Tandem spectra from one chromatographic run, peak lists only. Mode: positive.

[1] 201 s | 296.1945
53.9312 | 3
84.9598 | 9
110.9695 | 4
127.0990 | 4
158.9283 | 15
176.9383 | 9
194.9474 | 5
204.9334 | 20
214.9170 | 19
222.9440 | 7
232.9281 | 88
236.1619 | 100
237.1646 | 4
250.9387 | 53
277.3028 | 5
277.7024 | 5

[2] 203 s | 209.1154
82.9332 | 6
84.9597 | 100
102.9704 | 23
120.8555 | 6
120.9806 | 10
125.9864 | 10
143.9966 | 34
149.0591 | 10
186.2112 | 6
209.1157 | 27

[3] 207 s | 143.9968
60.9581 | 5
79.0180 | 6
84.9598 | 100
88.0230 | 4
97.0076 | 21
102.9701 | 27
120.0236 | 43
120.9809 | 12
121.9660 | 8
122.0191 | 90

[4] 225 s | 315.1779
69.0337 | 2
129.0535 | 2
224.1178 | 2
255.1109 | 2
315.1772 | 100

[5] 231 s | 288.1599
90.9446 | 6
90.9766 | 91
112.0762 | 7
137.0597 | 16
149.1316 | 7
203.0699 | 100
220.9355 | 11
239.0634 | 8
276.2708 | 7
288.1577 | 54

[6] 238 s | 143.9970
56.9652 | 5
60.9581 | 6
79.0180 | 22
84.9598 | 100
88.0231 | 15
97.0076 | 19
102.9703 | 25
120.0236 | 36
120.9805 | 10
121.9661 | 10
122.0192 | 98

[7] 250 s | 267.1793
83.0218 | 15
191.8705 | 1
207.1469 | 26
208.1494 | 1
225.1120 | 5
249.1114 | 2
267.1789 | 100

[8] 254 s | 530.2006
80.9482 | 6
154.9323 | 8
172.9428 | 55
190.9535 | 46
195.9589 | 30
213.9695 | 21
264.8037 | 5
292.3351 | 5
327.1639 | 6
407.1205 | 7
425.1324 | 31
443.1411 | 100
494.0918 | 5

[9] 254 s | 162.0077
84.9599 | 10
91.0545 | 4
105.0336 | 100
119.0858 | 4
133.1007 | 4
138.0341 | 4
139.9822 | 12
140.0297 | 8

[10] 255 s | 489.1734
96.0213 | 3
107.9003 | 3
154.9322 | 5
172.9426 | 29
190.9535 | 21
195.9578 | 6
213.9696 | 5
327.1603 | 6
345.1740 | 8
363.1845 | 14
407.1193 | 6
425.1299 | 32
443.1404 | 100
444.1419 | 5

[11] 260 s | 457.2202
114.0833 | 7
142.9388 | 12
345.7599 | 8
418.9470 | 10
457.2203 | 100

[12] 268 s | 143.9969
56.9652 | 7
60.9581 | 8
79.0180 | 23
84.9598 | 82
88.0233 | 17
97.0078 | 15
102.9702 | 17
120.0236 | 30
120.9807 | 9
121.9659 | 21
122.0192 | 100

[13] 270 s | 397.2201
53.9296 | 3
68.9277 | 3
105.8891 | 4
150.8339 | 4
188.0694 | 3
200.2461 | 4
397.2198 | 100

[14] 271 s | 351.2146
90.9766 | 8
92.0272 | 5
169.0732 | 6
230.9095 | 6
287.1160 | 49
305.1263 | 44
351.2148 | 100

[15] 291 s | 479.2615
65.0976 | 6
72.0407 | 8
167.1107 | 7
194.8064 | 7
275.9855 | 8
390.7812 | 9
438.2990 | 10
447.1481 | 7
479.2607 | 100

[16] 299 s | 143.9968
56.9651 | 6
60.9582 | 5
62.9295 | 16
79.0180 | 20
84.9597 | 100
88.0232 | 21
97.0076 | 11
102.9702 | 23
103.9556 | 6
120.0236 | 16
120.9645 | 6
120.9806 | 11
121.9661 | 78
122.0191 | 83

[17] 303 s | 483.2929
101.0595 | 18
416.2897 | 4
477.9642 | 4
483.2928 | 100

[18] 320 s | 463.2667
114.1317 | 3
120.9916 | 3
165.1142 | 3
189.1727 | 3
196.0403 | 3
435.8866 | 3
463.2660 | 100

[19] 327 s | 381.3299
50.9349 | 5
89.8781 | 7
129.0475 | 17
145.0427 | 38
203.9623 | 7
381.3291 | 100

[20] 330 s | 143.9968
56.9652 | 12
60.9581 | 10
62.9295 | 19
79.0181 | 44
84.9598 | 93
88.0233 | 29
97.0077 | 13
102.9701 | 21
103.9556 | 11
120.0235 | 17
120.9653 | 4
120.9807 | 11
121.9661 | 100
122.0193 | 76

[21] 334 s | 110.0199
67.0546 | 6
72.9373 | 4
77.9989 | 7
87.0041 | 100
96.0093 | 17

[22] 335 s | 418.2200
119.0855 | 100
120.0889 | 72
121.0922 | 17

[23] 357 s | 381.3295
76.0954 | 3
80.9481 | 3
91.9109 | 4
93.8654 | 3
113.9386 | 3
129.0477 | 21
131.0266 | 4
145.0427 | 22
218.1734 | 3
310.2334 | 3
363.3172 | 6
365.2971 | 4
381.3293 | 100

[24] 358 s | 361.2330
89.8783 | 6
197.1084 | 6
361.2336 | 100

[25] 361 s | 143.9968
56.9652 | 12
60.9581 | 5
62.9295 | 7
70.0128 | 11
79.0180 | 100
84.9598 | 28
88.0232 | 70
97.0075 | 4
97.0283 | 4
102.9703 | 6
103.9556 | 5
120.9809 | 4
121.9661 | 38
122.0191 | 22

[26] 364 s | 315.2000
78.0502 | 6
91.9131 | 6
181.8167 | 7
187.1117 | 100
188.1156 | 8
193.8632 | 6
199.1112 | 10
304.6805 | 8
315.1966 | 62

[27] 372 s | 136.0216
70.9419 | 2
79.0542 | 2
81.0699 | 3
91.0542 | 4
93.0701 | 2
95.0603 | 2
95.0855 | 3
107.0489 | 3
107.0853 | 2
109.0760 | 4
119.0852 | 2
136.0215 | 100

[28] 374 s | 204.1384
72.9374 | 6
113.9637 | 100
131.9744 | 49
139.9821 | 4
154.9907 | 6
204.1385 | 96

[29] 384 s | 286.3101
57.0703 | 6
61.9298 | 5
130.1211 | 5
214.0904 | 6
220.9170 | 5
240.9105 | 19
246.0619 | 6
286.3098 | 100

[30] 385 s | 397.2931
84.1157 | 7
87.0869 | 8
379.3134 | 100
397.2872 | 57

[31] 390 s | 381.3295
57.9095 | 1
112.0991 | 2
129.0475 | 17
131.0272 | 5
145.0426 | 24
178.0197 | 1
189.0000 | 1
208.1350 | 1
302.0192 | 2
306.3453 | 1
347.2886 | 2
363.3187 | 7
365.2986 | 5
381.3294 | 100

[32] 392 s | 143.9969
56.9653 | 12
60.9582 | 9
62.9295 | 17
70.0130 | 13
79.0181 | 87
84.9599 | 36
88.0233 | 67
102.9703 | 10
103.9556 | 11
120.0236 | 8
120.9651 | 4
120.9806 | 4
121.9662 | 100
122.0193 | 25

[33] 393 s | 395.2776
67.0544 | 5
80.9477 | 7
81.0702 | 6
95.0858 | 6
137.9614 | 4
187.0899 | 5
255.1396 | 6
329.2504 | 9
395.2766 | 100

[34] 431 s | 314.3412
57.0704 | 8
57.9912 | 6
65.9513 | 6
247.3099 | 6
314.3399 | 100

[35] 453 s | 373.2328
62.9820 | 3
90.9776 | 3
114.0275 | 3
130.9759 | 3
191.0288 | 7
331.2206 | 3
373.2321 | 100

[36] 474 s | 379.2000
293.1202 | 8
295.1338 | 34
297.1511 | 11
313.1447 | 11
315.1614 | 100
333.1719 | 74
351.1834 | 10

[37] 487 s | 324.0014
64.0162 | 5
129.9331 | 8
158.9599 | 10
181.9514 | 9
196.9988 | 12
198.9536 | 12
212.9685 | 9
239.0091 | 13
258.0445 | 7
258.7266 | 8
264.9874 | 100
282.9992 | 7
324.0005 | 28

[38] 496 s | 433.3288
307.1348 | 8
309.1504 | 14
311.1664 | 17
327.1587 | 11
329.1770 | 100
347.1877 | 43
352.1937 | 8
433.3254 | 18

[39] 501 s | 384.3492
92.0524 | 100
181.9219 | 27
338.3405 | 51

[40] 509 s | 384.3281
92.0529 | 15
241.2496 | 4
346.1527 | 4
384.3293 | 100

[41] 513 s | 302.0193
54.9269 | 3
70.0655 | 22
71.9295 | 6
72.9372 | 5
90.9475 | 14
99.0916 | 4
99.9478 | 4
109.9222 | 4
112.0995 | 100
114.9353 | 4
116.9510 | 6
132.9456 | 5
174.0094 | 4
224.0406 | 4
238.0466 | 4
302.0186 | 7

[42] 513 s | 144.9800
62.9294 | 21
103.9555 | 10
121.9661 | 100
144.9821 | 4

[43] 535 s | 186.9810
55.0115 | 7
88.0217 | 60
120.9654 | 8
122.9645 | 100
145.9802 | 30
154.9541 | 10

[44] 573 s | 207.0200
115.9640 | 100
116.9718 | 3
133.9747 | 38
156.9909 | 3
165.1139 | 5
165.9906 | 3
184.0008 | 10

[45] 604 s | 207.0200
115.9641 | 100
116.9726 | 6
133.9747 | 37
165.9910 | 6
184.0016 | 11

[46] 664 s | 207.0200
115.9642 | 100
116.9727 | 6
133.9748 | 37
156.9911 | 6
165.9913 | 6
184.0016 | 12

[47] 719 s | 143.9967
56.9652 | 10
60.9581 | 8
61.9282 | 3
62.9294 | 19
70.0128 | 7
79.0180 | 48
84.9598 | 94
88.0232 | 31
97.0074 | 4
102.9703 | 23
103.9556 | 9
116.9719 | 5
120.0237 | 6
120.9650 | 16
120.9808 | 11
121.9661 | 100
122.0191 | 28

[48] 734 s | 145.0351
62.9295 | 13
84.9598 | 20
97.0077 | 9
102.9704 | 4
103.9556 | 6
121.9661 | 59
122.0192 | 100

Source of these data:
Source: Homo sapiens
Mass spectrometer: Q Exactive
Run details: extract: methanol-water (4:1); clinical group: sleep deprivation; method: C18 positive mode Q Exactive; time: Visit1; sampling clock time: 11:15; material: blood plasma
Title: ONR Primary - Human-Plasma
Tags: GNPS, metabolomics, sleep, humans
MassIVE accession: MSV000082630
